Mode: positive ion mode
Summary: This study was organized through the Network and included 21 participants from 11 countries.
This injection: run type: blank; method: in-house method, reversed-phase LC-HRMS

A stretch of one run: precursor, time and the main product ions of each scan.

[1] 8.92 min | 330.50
'75.024','100'
'286.219','21'
'117.072','18'
'287.224','7'
'328.262','6'
'76.026','6'
'242.230','5'
'77.020','3'
'118.072','2'
'288.222','1'
'88.058','1'
'286.243','1'
'243.237','1'
'286.185','1'
'74.040','1'

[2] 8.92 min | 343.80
'75.024','100'
'286.216','84'
'117.072','26'
'287.222','18'
'242.228','11'
'288.212','7'
'76.026','5'
'230.204','4'
'328.260','3'
'77.022','3'
'243.235','3'
'71.084','3'
'74.042','3'
'118.072','3'
'284.201','3'
'286.245','2'
'88.058','2'
'118.080','2'
'242.213','2'
'118.029','2'
'328.285','2'
'76.020','1'
'179.042','1'
'285.203','1'

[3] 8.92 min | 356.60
'75.024','100'
'180.171','25'
'117.072','25'
'224.166','20'
'340.233','14'
'298.182','12'
'254.187','11'
'198.183','10'
'256.215','10'
'340.217','10'
'280.182','9'
'182.187','8'
'256.202','8'
'76.026','7'
'118.028','7'
'181.159','7'
'196.167','7'
'341.225','7'
'73.046','6'
'83.083','6'
'140.109','6'
'163.150','6'
'183.173','6'
'280.166','6'
'81.069','5'
'95.085','5'
'126.093','5'

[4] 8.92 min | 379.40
'266.999','100'
'73.045','74'
'355.068','42'
'267.998','42'
'75.024','40'
'286.221','30'
'268.996','27'
'328.270','22'
'250.966','21'
'117.072','19'
'281.052','19'
'356.073','19'
'256.213','17'
'328.257','17'
'267.015','17'
'357.072','16'
'149.020','14'
'287.224','14'
'256.199','13'
'118.031','11'
'73.052','10'
'74.049','10'

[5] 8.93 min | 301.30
'75.026','100'
'286.219','84'
'286.224','76'
'287.225','34'
'286.234','23'
'287.220','20'
'287.230','19'
'242.224','16'
'75.032','15'
'242.233','11'
'88.055','8'
'117.072','8'
'121.100','8'
'258.191','8'
'286.246','7'
'286.195','6'
'172.865','6'
'287.203','6'
'287.208','6'
'287.237','6'
'288.215','6'
'288.225','6'
'69.068','5'
'76.025','5'
'76.026','5'
'77.023','5'
'83.049','5'
'93.070','5'

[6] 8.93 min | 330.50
'75.024','100'
'286.217','19'
'117.072','18'
'328.263','6'
'287.215','6'
'76.025','6'
'242.226','4'
'77.020','3'
'117.080','3'
'118.073','2'
'288.213','2'
'328.284','2'
'88.055','1'
'243.231','1'

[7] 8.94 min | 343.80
'75.024','100'
'286.219','73'
'117.074','23'
'117.071','23'
'287.227','17'
'287.218','15'
'117.078','11'
'287.232','9'
'242.231','9'
'242.226','9'
'242.220','7'
'76.023','7'
'242.237','5'
'288.225','5'
'230.211','5'
'286.195','4'
'76.030','4'
'328.266','4'
'288.206','3'
'77.020','3'
'230.204','3'
'288.215','3'
'71.084','3'
'77.023','3'
'88.058','3'
'243.233','3'
'242.213','2'
'243.226','2'

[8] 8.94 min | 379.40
'266.995','100'
'286.219','50'
'73.045','48'
'355.071','39'
'75.023','37'
'328.260','23'
'267.999','23'
'268.997','21'
'250.966','20'
'281.048','20'
'117.072','16'
'256.205','16'
'149.021','14'
'269.006','14'
'118.031','13'
'356.068','13'
'328.248','11'
'256.198','10'
'287.220','10'

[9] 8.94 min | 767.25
'338.046','100'
'340.046','78'
'391.047','59'
'446.049','58'
'336.055','57'
'444.052','53'
'393.044','50'
'342.039','40'
'448.047','37'
'499.056','35'
'389.056','34'
'285.039','32'
'395.038','30'
'501.040','28'
'497.050','26'
'497.066','26'
'501.065','25'
'338.067','24'
'442.060','24'
'283.045','22'
'287.038','20'

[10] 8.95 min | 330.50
'75.025','100'
'286.219','19'
'117.071','15'
'328.266','7'
'287.215','6'
'76.026','6'
'242.231','4'
'77.022','3'
'118.077','2'
'118.070','2'
'288.223','1'
'243.231','1'

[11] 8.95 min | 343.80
'75.026','100'
'286.217','64'
'117.071','27'
'287.225','16'
'242.231','10'
'76.026','7'
'286.243','4'
'230.209','4'
'288.216','4'
'77.021','4'
'118.071','4'
'88.056','3'
'328.261','3'
'284.207','3'
'71.086','2'
'74.041','2'
'118.031','2'
'243.226','2'
'85.099','2'
'328.253','2'
'69.068','1'
'242.207','1'

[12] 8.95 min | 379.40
'266.997','100'
'73.045','77'
'355.068','58'
'75.025','35'
'286.217','34'
'117.074','30'
'267.996','26'
'256.205','21'
'356.074','21'
'328.271','20'
'281.053','15'
'268.992','14'
'357.070','14'
'250.969','13'
'281.043','13'
'328.255','13'
'287.220','11'
'368.266','11'
'118.031','10'
'149.024','10'
'74.044','9'
